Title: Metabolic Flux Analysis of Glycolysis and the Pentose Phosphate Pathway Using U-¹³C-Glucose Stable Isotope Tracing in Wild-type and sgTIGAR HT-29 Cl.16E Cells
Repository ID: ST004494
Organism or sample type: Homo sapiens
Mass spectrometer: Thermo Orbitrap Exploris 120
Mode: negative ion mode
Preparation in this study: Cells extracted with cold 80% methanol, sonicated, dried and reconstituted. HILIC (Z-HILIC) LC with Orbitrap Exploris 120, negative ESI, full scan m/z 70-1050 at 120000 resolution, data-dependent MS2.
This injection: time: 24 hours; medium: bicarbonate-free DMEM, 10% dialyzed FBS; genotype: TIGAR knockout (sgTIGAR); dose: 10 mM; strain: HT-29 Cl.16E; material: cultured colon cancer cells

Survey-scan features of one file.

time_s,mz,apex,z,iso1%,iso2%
3,146.9660,4.4e6,-,-,-
7,146.9660,4.3e6,-,-,-
15,146.9660,4.2e6,-,-,-
19,146.9660,4.2e6,-,-,-
20,409.3112,5.1e6,1,27,5
20,607.0699,2.1e6,1,32,99
20,433.1405,7.4e6,1,29,-
20,223.0284,4.8e6,-,-,-
20,443.2475,3.6e6,1,26,-
20,489.2775,2.7e6,1,31,5
21,473.2825,5.8e7,1,30,5
21,417.3222,1.4e7,1,28,4
21,343.1703,5.6e6,1,29,6
21,848.5346,3.1e6,1,67,16
21,485.2825,1.1e8,1,32,5
21,374.2448,7.8e7,1,23,3
21,388.1554,2.0e7,1,27,5
21,389.2908,9.4e6,1,24,3
21,860.5346,8.0e6,1,49,16
21,205.1598,4.6e6,1,15,-
21,434.2660,4.3e6,1,25,-
21,301.1661,3.5e6,1,14,-
21,141.0170,2.5e6,-,-,-
22,465.3044,1.2e7,1,26,5
22,404.1503,3.1e6,1,27,-
22,461.0331,2.2e7,1,20,88
22,473.2181,1.5e7,1,28,6
22,465.0271,6.8e6,1,24,9
22,321.2109,5.7e6,1,18,-
22,479.2837,4.4e6,1,30,-
22,365.2672,3.9e6,1,27,-
22,471.0622,2.2e6,1,21,47
22,502.3607,2.1e6,-,-,-
22,501.3573,2.1e6,-,-,-
22,485.0775,1.6e8,1,24,63
22,293.1792,3.4e7,1,14,4
22,339.1998,1.6e7,1,19,6
22,489.0715,1.6e7,1,25,6
22,488.0523,1.3e7,1,20,56
22,709.3278,8.5e6,1,46,57
22,363.2517,2.3e6,1,16,-
22,329.2486,2.1e6,1,23,-
22,283.2642,8.2e7,1,19,3
22,325.1843,2.6e7,1,17,5
22,203.0866,2.4e6,-,-,-
23,281.2486,4.5e7,1,20,4
23,681.2964,1.6e7,1,34,51
23,707.3122,5.8e6,1,36,49
23,468.0622,5.2e6,1,28,58
23,337.2361,5.0e6,1,27,-
23,327.2330,3.2e6,1,26,-
23,155.0269,4.9e6,-,-,-
23,691.2116,3.9e6,1,34,57
23,269.2486,2.7e6,-,-,-
23,265.1479,9.8e7,1,13,5
23,311.1687,2.2e7,1,19,4
23,303.2330,5.3e6,-,-,-
23,202.0788,5.1e6,-,-,-
23,301.2173,2.9e6,1,23,-
23,255.2330,1.9e8,1,18,1
23,279.2330,4.6e6,1,24,-
23,203.0866,3.2e6,-,-,-
23,267.2329,2.3e6,1,25,-
23,269.2799,2.2e6,1,20,-
23,249.1496,2.0e6,1,17,-
24,253.2173,1.1e7,1,18,12
24,241.2173,4.5e6,1,19,-
24,297.1530,8.0e6,1,18,-
24,819.5859,3.2e6,1,45,-
24,833.6330,2.3e6,1,60,86
24,816.5762,3.5e6,-,-,-
25,746.5133,2.0e6,1,47,-
25,227.2017,2.3e7,1,15,1
25,171.1391,5.9e6,1,11,-
25,365.1394,5.6e6,1,28,4
25,297.2435,4.3e6,1,19,-
25,807.6165,2.4e6,1,38,68
25,790.5607,3.1e6,-,-,-
25,720.4975,2.3e6,1,43,-
25,805.6072,2.0e6,1,68,-
26,328.2315,3.9e6,1,22,6
26,199.1704,6.8e6,1,15,-
26,269.2122,3.2e6,1,18,-
26,138.0197,2.1e6,-,-,-
26,121.0295,2.2e6,1,7,-
27,271.2279,2.1e6,1,19,-
27,269.1312,3.8e6,1,22,-
28,171.1391,5.0e6,1,11,-
28,353.0489,2.9e6,1,19,4
29,118.9926,3.1e6,-,-,-
29,293.1758,4.9e6,1,19,1
29,215.0020,2.2e6,1,11,-
29,236.1054,2.1e6,1,15,-
30,157.1234,1.4e7,1,9,-
32,187.0070,3.9e6,1,7,4
32,143.1078,2.7e6,1,8,-
33,209.1547,9.3e6,1,13,-
33,580.3621,6.1e6,1,31,-
33,554.3465,5.2e6,1,24,5
33,253.1445,4.9e6,1,17,-
